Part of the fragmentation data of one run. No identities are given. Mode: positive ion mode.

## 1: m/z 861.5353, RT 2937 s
[95.084,2] / [184.071,11] / [265.005,4] / [283.015,100] / [284.019,32] / [285.019,20] / [577.511,5] / [578.514,8] / [579.517,23] / [601.499,3]

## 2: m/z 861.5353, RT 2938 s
[282.965,100] / [284.003,49] / [285.023,23] / [577.627,15] / [578.762,9] / [579.568,45] / [599.546,9] / [601.600,40] / [699.426,9] / [861.543,15]

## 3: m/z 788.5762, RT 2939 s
[184.037,100] / [184.972,8] / [422.478,6] / [494.515,7] / [522.494,11] / [582.103,52] / [583.431,14] / [703.607,5] / [759.476,6] / [770.390,20]

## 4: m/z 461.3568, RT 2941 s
[141.136,65] / [155.120,50] / [289.227,90] / [303.238,100] / [307.269,25] / [321.247,57] / [322.285,5] / [403.267,5] / [418.982,4] / [443.333,16]

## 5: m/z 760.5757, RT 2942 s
[184.011,100] / [184.951,2] / [522.497,3] / [575.522,68] / [576.171,3] / [619.661,8] / [699.570,10] / [742.513,15]

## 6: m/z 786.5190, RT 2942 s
[183.969,100] / [394.372,3] / [522.500,4] / [524.351,4] / [568.463,9] / [601.511,48] / [688.553,9] / [727.621,12] / [730.008,7] / [768.689,61]

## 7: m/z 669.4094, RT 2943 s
[153.988,20] / [373.198,41] / [395.729,30] / [545.603,45] / [586.048,26] / [612.354,38] / [613.339,100] / [628.457,18] / [634.140,39] / [650.662,43]

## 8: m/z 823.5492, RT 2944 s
[120.964,25] / [184.071,100] / [185.075,15] / [222.011,19] / [339.285,25] / [361.264,5] / [365.300,29] / [387.281,7] / [459.242,25] / [485.258,12]

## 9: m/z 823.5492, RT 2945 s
[386.214,19] / [387.329,48] / [459.285,63] / [461.369,16] / [485.382,52] / [562.294,16] / [729.600,27] / [759.500,20] / [767.531,15] / [805.621,100]

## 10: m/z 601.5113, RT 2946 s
[93.069,33] / [95.084,60] / [97.100,19] / [107.084,26] / [109.100,40] / [121.100,30] / [123.115,23] / [135.115,20] / [313.270,100] / [601.511,64]

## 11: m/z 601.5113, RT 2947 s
[243.241,3] / [263.302,2] / [265.266,2] / [271.225,10] / [313.269,100] / [339.385,4] / [341.270,23] / [345.301,5] / [367.247,2]

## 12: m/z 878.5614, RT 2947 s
[184.079,36] / [301.003,43] / [313.320,19] / [554.722,29] / [679.537,56] / [791.391,19] / [818.510,100] / [819.795,87] / [822.320,36] / [860.581,96]

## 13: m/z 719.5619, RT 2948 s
[183.987,100] / [185.036,14] / [660.282,4] / [661.585,3] / [696.855,4] / [700.632,5] / [701.651,6] / [702.637,21] / [703.526,3]

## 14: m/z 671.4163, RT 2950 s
[184.113,36] / [351.330,23] / [374.423,21] / [488.517,21] / [611.876,27] / [612.559,52] / [613.525,24] / [654.633,100] / [655.658,28] / [660.243,37]

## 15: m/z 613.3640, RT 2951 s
[444.174,9] / [445.178,11] / [499.234,5] / [500.236,47] / [501.239,100] / [556.297,5] / [557.300,23]

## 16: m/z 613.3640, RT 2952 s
[327.383,3] / [500.332,4] / [501.350,11] / [556.361,20] / [557.345,100]

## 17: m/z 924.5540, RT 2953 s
[535.343,23] / [577.581,39] / [625.779,19] / [626.518,18] / [664.622,100] / [668.346,18] / [730.598,58] / [865.589,38] / [906.669,34] / [907.719,24]

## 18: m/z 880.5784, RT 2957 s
[184.071,100] / [207.197,3] / [213.896,3] / [286.987,33] / [345.187,3] / [448.824,3] / [497.403,3] / [499.218,5] / [505.326,3] / [637.958,3]

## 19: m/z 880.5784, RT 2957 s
[184.095,30] / [286.988,100] / [625.474,36] / [673.692,24] / [681.424,24] / [739.591,29] / [820.817,25] / [821.747,82] / [862.689,40] / [863.588,29]

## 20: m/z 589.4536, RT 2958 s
[153.162,8] / [161.176,8] / [251.250,7] / [265.218,13] / [313.238,100] / [319.395,12] / [321.295,11] / [327.259,33] / [327.886,10] / [572.616,11]

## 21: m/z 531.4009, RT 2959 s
[125.133,11] / [191.219,6] / [273.168,60] / [291.252,29] / [303.217,8] / [345.303,58] / [363.930,5] / [385.164,6] / [477.362,7] / [513.604,100]

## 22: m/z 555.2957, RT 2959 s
[367.142,4] / [387.110,30] / [443.172,90] / [499.234,100]

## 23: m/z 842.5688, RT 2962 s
[184.032,100] / [577.690,41] / [602.389,45] / [646.611,55] / [657.811,55] / [659.465,30] / [675.339,62] / [724.635,29] / [783.511,29] / [825.094,67]

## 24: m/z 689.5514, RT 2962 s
[184.010,29] / [247.093,16] / [265.126,4] / [410.466,21] / [518.403,19] / [601.320,12] / [653.712,15] / [668.491,13] / [671.673,39] / [689.548,100]

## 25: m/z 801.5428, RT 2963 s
[184.059,100] / [185.160,35] / [219.246,47] / [463.287,28] / [489.285,57] / [494.437,33] / [561.662,25] / [742.397,41] / [783.691,86] / [784.624,37]

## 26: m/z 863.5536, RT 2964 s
[284.093,19] / [427.270,20] / [519.735,46] / [537.616,35] / [538.825,30] / [539.670,40] / [603.768,35] / [805.368,19] / [845.785,100] / [846.969,21]

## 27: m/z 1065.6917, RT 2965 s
[470.934,24] / [487.961,8] / [489.124,24] / [577.633,11] / [665.115,8] / [902.810,9] / [903.513,100] / [1009.629,6] / [1047.043,10] / [1047.847,24]

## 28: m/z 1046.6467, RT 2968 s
[884.683,100] / [885.650,14]

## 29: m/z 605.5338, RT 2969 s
[95.084,76] / [96.088,23] / [97.100,38] / [109.100,48] / [121.100,37] / [135.115,36] / [136.118,19] / [265.249,23] / [266.252,28] / [605.533,100]

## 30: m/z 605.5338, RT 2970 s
[247.267,26] / [248.296,23] / [265.269,80] / [266.207,100] / [267.250,51] / [321.198,19] / [323.291,21] / [531.679,34] / [549.560,16] / [587.408,17]

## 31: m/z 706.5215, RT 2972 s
[183.940,100] / [184.995,28] / [356.203,12] / [388.360,8] / [424.796,10] / [519.516,9] / [528.366,9] / [647.541,16] / [689.569,16] / [690.565,24]

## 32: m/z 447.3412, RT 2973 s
[141.072,72] / [149.040,6] / [165.063,3] / [288.216,9] / [289.120,100] / [289.744,3] / [307.119,26] / [391.052,2] / [429.430,20] / [431.240,10]

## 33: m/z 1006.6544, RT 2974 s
[97.027,3] / [252.266,13] / [256.260,3] / [264.265,100] / [265.269,8] / [282.276,15] / [490.492,3] / [502.492,5] / [504.508,7] / [520.502,10]

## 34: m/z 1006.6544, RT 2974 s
[256.313,3] / [264.238,55] / [282.235,3] / [502.530,63] / [504.563,10] / [520.531,100] / [521.545,2] / [682.515,17] / [844.649,48]

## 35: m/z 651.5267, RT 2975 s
[91.053,92] / [93.069,56] / [95.084,100] / [105.069,57] / [109.100,67] / [117.068,54] / [119.084,61] / [131.084,80] / [184.071,68] / [651.526,76]

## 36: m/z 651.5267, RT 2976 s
[171.151,10] / [185.137,10] / [197.084,9] / [199.095,11] / [213.178,12] / [267.252,14] / [293.245,14] / [311.265,14] / [341.288,100] / [367.187,21]

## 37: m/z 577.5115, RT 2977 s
[95.084,47] / [97.100,23] / [109.100,33] / [111.116,11] / [121.100,20] / [123.115,17] / [135.115,23] / [137.131,10] / [265.249,14] / [577.511,100]

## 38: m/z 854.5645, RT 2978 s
[184.150,95] / [221.961,40] / [588.448,30] / [606.663,19] / [633.639,56] / [655.662,48] / [753.594,100] / [794.685,26] / [804.768,34] / [836.933,46]

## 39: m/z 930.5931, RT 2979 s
[287.029,79] / [341.336,42] / [647.554,64] / [648.517,53] / [660.552,37] / [667.589,40] / [674.909,55] / [691.740,39] / [911.896,73] / [912.716,100]

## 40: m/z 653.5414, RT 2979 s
[91.053,78] / [93.069,60] / [95.084,100] / [105.069,65] / [107.084,45] / [109.100,55] / [119.084,53] / [121.100,57] / [133.099,39] / [135.115,43]

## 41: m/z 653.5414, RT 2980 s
[203.127,19] / [215.126,19] / [247.121,16] / [265.285,38] / [297.359,22] / [339.300,49] / [342.197,20] / [343.385,15] / [371.347,100] / [579.661,19]

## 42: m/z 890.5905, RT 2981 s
[258.135,33] / [549.250,19] / [630.710,20] / [633.580,40] / [648.292,19] / [691.480,100] / [746.730,14] / [789.458,80] / [872.882,53] / [873.776,15]

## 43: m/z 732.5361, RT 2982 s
[183.980,100] / [184.990,22] / [186.006,10]

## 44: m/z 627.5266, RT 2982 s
[93.069,43] / [95.084,75] / [97.100,25] / [107.084,38] / [109.100,48] / [121.100,54] / [135.115,45] / [339.285,100] / [341.300,37] / [627.525,64]

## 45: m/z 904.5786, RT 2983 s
[301.953,22] / [563.146,22] / [639.511,23] / [663.614,24] / [844.650,32] / [848.842,30] / [885.657,25] / [886.730,100] / [887.579,54] / [888.210,26]

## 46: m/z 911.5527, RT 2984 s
[184.070,88] / [269.222,20] / [283.015,64] / [284.019,15] / [293.222,31] / [311.233,71] / [341.300,100] / [367.258,86] / [651.525,50] / [911.557,61]

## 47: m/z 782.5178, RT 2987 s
[183.981,100] / [185.043,31] / [491.589,27] / [509.397,49] / [511.376,29] / [579.039,30] / [583.557,64] / [684.620,37] / [723.740,42] / [764.540,24]

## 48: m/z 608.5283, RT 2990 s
[138.156,12] / [184.068,22] / [283.769,12] / [406.858,11] / [457.203,22] / [549.347,14] / [552.668,12] / [562.603,11] / [590.615,83] / [591.369,100]

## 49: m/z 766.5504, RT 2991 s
[184.078,52] / [403.313,17] / [577.612,24] / [625.628,100] / [668.470,12] / [707.540,26] / [708.726,11] / [734.830,10] / [748.696,59] / [749.558,65]

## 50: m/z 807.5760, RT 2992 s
[184.090,33] / [185.083,47] / [222.007,29] / [370.231,35] / [467.472,30] / [588.605,64] / [589.506,100] / [688.640,37] / [748.576,52] / [766.146,33]

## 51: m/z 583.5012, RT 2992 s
[91.053,23] / [93.069,27] / [95.084,53] / [97.064,29] / [109.100,29] / [119.084,25] / [121.100,40] / [135.115,24] / [279.264,100] / [583.499,47]

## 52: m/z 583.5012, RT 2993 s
[269.332,24] / [279.319,100] / [285.251,39] / [395.407,14] / [463.566,14] / [491.543,55] / [509.579,71] / [525.288,25] / [565.624,83] / [583.497,73]

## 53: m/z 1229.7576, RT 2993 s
[284.347,96] / [510.265,44] / [540.467,42] / [799.550,49] / [874.509,94] / [1029.921,80] / [1171.009,98] / [1178.562,100] / [1185.750,55] / [1221.293,45]

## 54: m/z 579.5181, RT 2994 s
[93.069,14] / [95.084,100] / [96.088,30] / [97.100,36] / [107.084,12] / [109.100,58] / [110.103,23] / [121.100,29] / [123.115,23] / [135.115,22]

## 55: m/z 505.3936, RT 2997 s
[118.886,29] / [261.988,38] / [319.360,89] / [403.176,79] / [429.301,100]

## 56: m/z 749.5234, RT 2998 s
[184.020,100] / [364.270,9] / [392.411,8] / [564.536,35] / [577.542,69] / [608.498,8] / [609.444,10] / [689.580,9] / [731.639,32] / [732.551,20]

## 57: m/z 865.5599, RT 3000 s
[237.948,37] / [339.384,34] / [541.275,100] / [542.508,26] / [745.624,41] / [763.609,33] / [766.504,30] / [807.059,56] / [847.988,59] / [848.734,69]

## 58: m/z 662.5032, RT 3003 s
[184.108,100] / [185.014,13] / [309.726,8] / [407.281,7] / [423.207,10] / [484.307,10] / [497.450,6] / [551.554,11] / [607.655,7] / [644.366,7]

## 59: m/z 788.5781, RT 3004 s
[184.132,100] / [522.417,33] / [524.327,16] / [634.563,24] / [728.574,12] / [729.708,15] / [732.617,46] / [743.327,10] / [770.660,43] / [771.264,12]

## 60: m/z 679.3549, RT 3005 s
[183.974,100] / [185.056,19] / [445.027,5] / [546.657,8] / [549.531,6] / [567.386,16] / [619.728,6] / [623.440,81] / [661.640,19] / [662.456,18]

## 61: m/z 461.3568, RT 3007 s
[99.127,11] / [141.033,57] / [155.118,76] / [289.189,100] / [303.317,77] / [307.164,41] / [321.208,8] / [443.326,12] / [444.468,18] / [445.249,8]

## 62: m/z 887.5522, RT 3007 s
[184.071,60] / [185.074,9] / [269.223,8] / [283.015,100] / [284.019,29] / [285.019,17] / [341.300,23] / [343.259,11] / [605.532,19] / [627.517,8]

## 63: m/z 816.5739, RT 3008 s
[184.053,20] / [258.034,67] / [279.789,17] / [530.142,11] / [580.277,41] / [597.444,45] / [598.466,100] / [761.070,32] / [798.692,22] / [799.399,61]

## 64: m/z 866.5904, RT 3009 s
[258.076,14] / [610.726,18] / [625.524,10] / [648.610,10] / [668.437,10] / [746.140,18] / [766.491,16] / [793.364,11] / [807.492,11] / [849.628,100]

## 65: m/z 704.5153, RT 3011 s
[169.084,2] / [184.006,100] / [464.043,3] / [686.442,12] / [694.126,3]

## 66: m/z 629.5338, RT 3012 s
[91.053,35] / [95.084,100] / [97.100,32] / [109.100,64] / [119.084,41] / [121.099,32] / [341.300,42] / [342.304,78] / [343.306,48] / [629.536,85]

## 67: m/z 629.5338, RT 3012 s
[203.185,3] / [204.080,3] / [269.294,4] / [270.205,6] / [271.243,3] / [340.287,3] / [341.281,52] / [342.284,100] / [343.301,63] / [347.232,4]

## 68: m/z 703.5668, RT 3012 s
[184.037,100] / [423.874,11] / [685.902,11]

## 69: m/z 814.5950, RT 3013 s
[183.967,100] / [276.086,18] / [421.950,11] / [528.361,11] / [596.688,20] / [741.627,11] / [758.551,18] / [796.997,65] / [802.308,22] / [805.713,34]

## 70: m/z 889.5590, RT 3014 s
[343.400,4] / [344.359,3] / [604.920,4] / [627.619,22] / [628.712,38] / [629.590,100] / [639.613,3] / [833.503,4] / [853.316,4] / [871.698,11]

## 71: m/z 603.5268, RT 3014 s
[95.084,53] / [97.100,22] / [109.100,37] / [111.116,11] / [121.100,25] / [123.115,18] / [135.115,25] / [149.131,11] / [265.249,22] / [603.526,100]

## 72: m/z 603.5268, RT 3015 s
[165.193,7] / [239.286,9] / [247.235,15] / [251.240,7] / [263.208,11] / [265.209,100] / [319.335,17] / [321.209,19] / [347.382,14] / [529.557,30]

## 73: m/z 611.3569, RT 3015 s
[443.171,14] / [499.233,100] / [555.294,22]

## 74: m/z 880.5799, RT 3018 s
[582.638,44] / [753.703,100] / [758.396,16] / [822.627,14] / [862.818,50] / [872.254,34]

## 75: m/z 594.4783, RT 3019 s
[104.106,100] / [124.998,4] / [184.071,17] / [594.478,44]

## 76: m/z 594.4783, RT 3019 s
[184.055,89] / [194.208,53] / [299.278,53] / [354.364,100] / [381.259,64] / [480.537,72] / [539.531,89] / [550.641,48] / [558.715,77] / [575.724,87]

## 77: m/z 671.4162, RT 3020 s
[250.291,20] / [283.187,23] / [303.291,23] / [343.198,20] / [385.229,17] / [551.552,17] / [612.516,65] / [613.631,42] / [653.651,100] / [654.536,18]

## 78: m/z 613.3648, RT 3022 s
[443.171,2] / [444.175,12] / [445.178,14] / [499.233,6] / [500.236,47] / [501.239,100] / [556.298,4] / [557.301,16]

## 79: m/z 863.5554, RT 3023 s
[333.099,100] / [416.853,29] / [759.478,69] / [800.762,59]

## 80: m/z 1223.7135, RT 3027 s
[499.244,21] / [500.301,30] / [534.604,11] / [555.418,22] / [556.368,45] / [557.351,8] / [611.442,74] / [612.445,100] / [613.422,62] / [1020.680,11]

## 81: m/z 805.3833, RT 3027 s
[116.966,31] / [124.999,5] / [184.071,100] / [185.075,13] / [195.033,42]

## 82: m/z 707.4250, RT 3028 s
[97.075,45] / [184.071,100] / [185.074,17] / [186.075,8] / [627.490,2]

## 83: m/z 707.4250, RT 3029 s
[183.974,100] / [185.015,44] / [186.037,11] / [482.513,7] / [483.405,5] / [509.551,6] / [612.646,9] / [675.804,7] / [681.063,6] / [689.572,17]

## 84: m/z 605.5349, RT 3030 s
[93.069,23] / [95.084,100] / [96.088,35] / [97.100,34] / [109.100,61] / [110.103,24] / [121.100,28] / [123.115,34] / [135.115,26] / [605.533,64]

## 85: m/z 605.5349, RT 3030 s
[263.282,60] / [264.270,70] / [265.214,100] / [266.209,54] / [267.320,50] / [319.300,51] / [320.350,98] / [321.313,60] / [531.608,64] / [549.627,42]

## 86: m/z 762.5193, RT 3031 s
[184.091,99] / [284.097,20] / [490.378,18] / [508.470,46] / [577.558,100] / [578.226,13] / [655.226,13] / [743.507,13] / [744.569,13] / [747.016,12]

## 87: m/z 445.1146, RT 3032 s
[149.043,45] / [167.053,10] / [223.061,6] / [225.040,13] / [324.982,9] / [341.013,69] / [359.024,100] / [387.109,5] / [388.113,38] / [389.115,26]

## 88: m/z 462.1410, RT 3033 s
[123.079,4] / [149.043,25] / [150.041,6] / [167.053,6] / [290.042,4] / [341.014,20] / [342.014,66] / [359.024,30] / [360.024,100] / [430.084,34]

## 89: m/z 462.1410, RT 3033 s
[229.130,2] / [346.361,3] / [395.923,2] / [412.378,2] / [446.047,100]

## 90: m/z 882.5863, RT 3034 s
[183.916,29] / [428.843,27] / [513.287,14] / [522.292,21] / [621.613,14] / [640.584,44] / [643.510,26] / [681.638,25] / [747.396,18] / [864.606,100]

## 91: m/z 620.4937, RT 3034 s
[104.106,100] / [124.998,4] / [184.071,20] / [620.493,30]

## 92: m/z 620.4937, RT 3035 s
[184.013,29] / [364.261,30] / [377.047,16] / [433.184,100] / [543.488,21] / [545.923,16] / [561.596,21] / [565.037,13] / [602.457,86] / [603.384,51]

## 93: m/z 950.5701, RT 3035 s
[104.057,3] / [238.266,3] / [349.154,31] / [350.157,21] / [367.165,6] / [368.165,5] / [494.670,3] / [496.732,3] / [689.441,12] / [690.450,100]

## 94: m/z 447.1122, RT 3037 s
[149.021,8] / [149.043,31] / [151.040,10] / [341.013,12] / [342.015,12] / [343.011,67] / [359.023,16] / [360.024,16] / [361.022,100] / [431.081,9]

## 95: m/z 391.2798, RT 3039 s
[113.121,24] / [133.056,5] / [148.950,84] / [167.025,20] / [195.170,4] / [261.131,22] / [279.052,100] / [333.266,5] / [347.365,3] / [373.345,16]

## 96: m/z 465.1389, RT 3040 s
[149.042,20] / [324.969,13] / [341.000,20] / [342.017,14] / [343.011,30] / [344.011,74] / [360.024,28] / [361.021,45] / [362.022,100] / [432.079,36]

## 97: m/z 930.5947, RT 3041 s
[286.917,91] / [390.073,31] / [483.480,25] / [586.683,17] / [594.380,22] / [855.602,28] / [870.716,29] / [872.654,100] / [894.745,30] / [912.558,93]

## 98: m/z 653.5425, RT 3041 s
[91.053,68] / [93.069,49] / [95.084,100] / [105.069,52] / [109.100,62] / [117.068,39] / [119.084,50] / [131.084,60] / [133.099,35] / [653.540,90]

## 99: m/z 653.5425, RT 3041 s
[159.018,8] / [171.130,13] / [173.216,8] / [199.143,12] / [201.246,7] / [213.149,7] / [267.266,10] / [341.314,26] / [367.408,100] / [369.292,35]

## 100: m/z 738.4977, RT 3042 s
[95.084,10] / [119.084,8] / [121.100,9] / [135.115,7] / [184.071,100] / [185.074,8] / [203.177,11] / [237.218,10] / [311.254,66] / [597.479,67]

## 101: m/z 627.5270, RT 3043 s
[91.053,23] / [93.069,15] / [95.084,37] / [105.069,18] / [109.100,22] / [119.084,25] / [133.099,19] / [203.176,23] / [341.300,100] / [627.526,34]

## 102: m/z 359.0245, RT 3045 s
[135.056,42] / [137.146,98] / [185.232,17] / [203.169,74] / [315.280,100] / [340.364,54] / [342.367,21]

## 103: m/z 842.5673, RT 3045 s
[184.101,100] / [467.337,23] / [482.441,31] / [560.278,29] / [651.771,25] / [659.440,35] / [738.542,26] / [743.281,50] / [782.552,35] / [824.658,72]

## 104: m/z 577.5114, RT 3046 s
[95.084,87] / [97.100,37] / [109.100,56] / [111.115,16] / [121.100,32] / [123.115,30] / [135.115,33] / [149.130,13] / [265.249,18] / [577.511,100]

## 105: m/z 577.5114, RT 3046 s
[135.056,14] / [237.141,36] / [239.202,45] / [247.211,20] / [265.205,100] / [267.290,20] / [313.267,11] / [321.252,24] / [341.252,11] / [503.543,21]

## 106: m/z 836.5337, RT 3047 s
[95.084,10] / [105.069,8] / [119.084,8] / [131.084,10] / [184.071,100] / [324.970,17] / [340.997,12] / [341.300,20] / [446.116,9] / [651.526,88]

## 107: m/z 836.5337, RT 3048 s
[184.058,16] / [498.659,13] / [584.256,8] / [651.528,100] / [653.612,30] / [738.896,6] / [777.546,11] / [800.694,11] / [818.730,77] / [827.193,23]

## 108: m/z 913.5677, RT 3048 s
[184.071,100] / [185.075,11] / [283.015,58] / [284.019,16] / [285.021,12] / [295.239,11] / [313.249,37] / [341.300,32] / [369.274,79] / [653.539,52]

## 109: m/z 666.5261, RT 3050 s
[146.980,2] / [184.071,100] / [185.074,29] / [186.075,13] / [542.483,17]

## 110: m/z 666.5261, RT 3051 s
[183.990,100] / [184.983,30] / [186.008,17] / [542.480,13] / [621.349,3]

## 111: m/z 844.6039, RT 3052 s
[252.266,14] / [253.269,8] / [264.265,100] / [265.269,63] / [282.276,13] / [283.279,8] / [503.495,6] / [505.511,8] / [520.502,4] / [521.505,12]

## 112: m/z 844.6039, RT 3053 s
[264.233,65] / [265.233,39] / [491.518,5] / [502.522,41] / [503.519,88] / [504.519,7] / [505.548,19] / [520.521,41] / [521.527,100] / [683.688,10]

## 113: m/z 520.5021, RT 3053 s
[264.245,100] / [282.285,10] / [502.545,95] / [503.495,2] / [520.510,3]

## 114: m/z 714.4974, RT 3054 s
[95.085,23] / [97.100,7] / [109.100,13] / [121.100,15] / [123.115,11] / [135.115,13] / [137.131,7] / [184.071,100] / [237.218,9] / [573.480,40]

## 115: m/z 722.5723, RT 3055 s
[184.109,100] / [464.331,32] / [470.670,23] / [536.356,21] / [680.554,35] / [692.941,60] / [694.103,24] / [703.764,76] / [704.719,71] / [705.702,66]

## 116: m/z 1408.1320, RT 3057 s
[685.665,2] / [686.582,4] / [703.610,70] / [704.608,100] / [705.585,36] / [717.617,3] / [718.611,3] / [886.640,44] / [887.628,76] / [888.630,32]

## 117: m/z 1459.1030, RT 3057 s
[685.542,2] / [703.602,51] / [717.612,3] / [756.557,77] / [770.624,10] / [859.733,3] / [939.592,100]

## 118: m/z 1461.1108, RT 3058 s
[703.565,40] / [704.592,44] / [705.643,5] / [756.568,65] / [757.555,66] / [758.591,11] / [771.545,9] / [939.648,68] / [940.615,100] / [941.626,16]

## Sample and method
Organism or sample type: Homo sapiens
MS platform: LTQ Orbitrap Velos
Study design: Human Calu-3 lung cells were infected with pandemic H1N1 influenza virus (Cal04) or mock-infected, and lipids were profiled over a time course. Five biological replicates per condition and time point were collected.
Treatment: mock infection
Method: lipidomics LC-MS/MS, positive mode, C18 column, LTQ Orbitrap Velos
Time: 24 h
Extract: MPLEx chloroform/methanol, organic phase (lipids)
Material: cultured lung cells, lipid extract
Strain: Calu-3
Data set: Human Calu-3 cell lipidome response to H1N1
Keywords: omics, lipidomics, H7N9
Repository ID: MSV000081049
